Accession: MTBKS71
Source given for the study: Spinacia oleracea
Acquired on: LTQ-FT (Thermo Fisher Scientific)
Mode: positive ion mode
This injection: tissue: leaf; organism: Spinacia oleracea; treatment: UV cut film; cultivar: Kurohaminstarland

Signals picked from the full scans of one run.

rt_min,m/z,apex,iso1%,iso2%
12.58,434.214,2.3e4,17,-
12.58,425.300,9.7e3,-,-
12.61,552.886,1.4e4,-,-
12.64,404.924,2.4e4,-,-
12.64,540.613,2.2e4,74,-
12.64,447.390,1.6e4,-,-
12.64,350.117,1.6e4,-,-
12.67,696.236,2.9e4,18,-
12.67,691.149,2.1e4,-,-
12.67,789.870,1.9e4,-,-
12.67,552.921,1.7e4,-,-
12.67,405.175,1.5e4,-,-
12.67,558.985,1.5e4,-,-
12.67,394.946,1.5e4,-,-
12.67,425.325,1.3e4,-,-
12.67,558.734,1.1e4,-,-
12.67,368.616,1.0e4,-,-
12.70,223.108,2.2e4,-,-
12.70,394.923,1.8e4,-,-
12.70,425.302,1.5e4,-,-
12.70,460.745,1.4e4,-,-
12.70,368.596,1.0e4,-,-
12.70,868.272,8.8e3,-,-
12.70,612.209,7.7e3,-,-
12.70,345.559,7.5e3,-,-
12.73,691.134,2.3e4,-,-
12.73,614.343,2.1e4,-,-
12.73,552.910,1.9e4,-,-
12.73,502.646,1.4e4,-,-
12.73,173.128,1.2e4,-,-
12.78,380.301,1.3e4,-,-
12.78,646.256,1.2e4,-,-
12.81,173.128,3.1e4,-,-
12.81,460.752,1.8e4,-,-
12.81,818.293,1.2e4,-,-
12.81,327.716,8.6e3,-,-
12.81,495.160,8.5e3,-,-
12.84,789.847,3.0e4,-,-
12.84,1232.792,1.8e4,76,-
12.84,364.065,1.7e4,-,-
12.84,132.102,1.6e4,-,-
12.84,428.213,1.2e4,-,-
12.84,338.254,8.4e3,-,-
12.84,325.242,7.9e3,-,-
12.86,134.052,2.7e4,-,-
12.86,425.306,2.2e4,-,-
12.86,1105.766,2.1e4,-,-
12.86,1382.190,2.1e4,-,-
12.86,502.638,1.9e4,-,-
12.86,460.746,1.7e4,-,-
12.86,425.312,1.7e4,-,-
12.86,394.933,1.7e4,-,-
12.86,368.600,1.5e4,-,-
12.86,460.759,1.4e4,-,-
12.86,269.101,9.9e3,-,-
12.86,1097.706,9.7e3,-,-
12.86,368.606,9.1e3,-,-
12.86,325.236,8.3e3,-,-
12.86,539.596,8.2e3,-,-
12.89,552.896,2.8e4,-,-
12.89,789.837,2.6e4,-,-
12.89,394.927,2.5e4,-,-
12.89,502.631,2.2e4,-,-
12.89,921.470,1.7e4,-,-
12.89,362.086,1.3e4,-,-
12.89,441.588,1.1e4,-,-
12.89,447.390,1.1e4,-,-
12.89,345.563,1.0e4,-,-
12.91,447.189,2.0e4,-,-
12.91,447.590,1.3e4,-,-
12.91,441.387,8.3e3,-,-
12.91,581.641,7.8e3,-,-
12.94,447.389,2.1e4,-,-
12.94,541.281,1.0e4,-,-
12.94,551.854,7.6e3,-,-
12.97,540.948,2.3e4,-,-
12.97,1105.757,8.1e3,-,-
13.06,570.438,1.5e4,-,-
13.09,581.842,1.0e4,-,-
13.09,570.639,8.7e3,-,-
13.09,485.036,7.9e3,-,-
13.12,541.282,9.6e3,-,-
13.12,587.577,9.0e3,71,-
13.12,267.098,7.4e3,-,-
13.15,614.311,1.3e4,-,-
13.15,691.100,1.3e4,-,-
13.15,441.187,1.2e4,-,-
13.15,552.884,1.1e4,-,-
13.15,502.623,8.8e3,-,-
13.15,551.482,8.6e3,-,-
13.18,441.388,9.1e3,-,-
13.21,789.825,1.0e4,-,-
13.24,323.070,2.5e4,-,-
13.24,699.161,8.3e3,-,-
13.24,587.409,8.3e3,76,-
13.24,921.458,7.5e3,-,-
13.27,416.119,1.8e4,-,-
13.27,367.153,7.6e3,-,-
13.30,394.933,8.9e3,-,-
13.30,1382.207,7.6e3,-,-
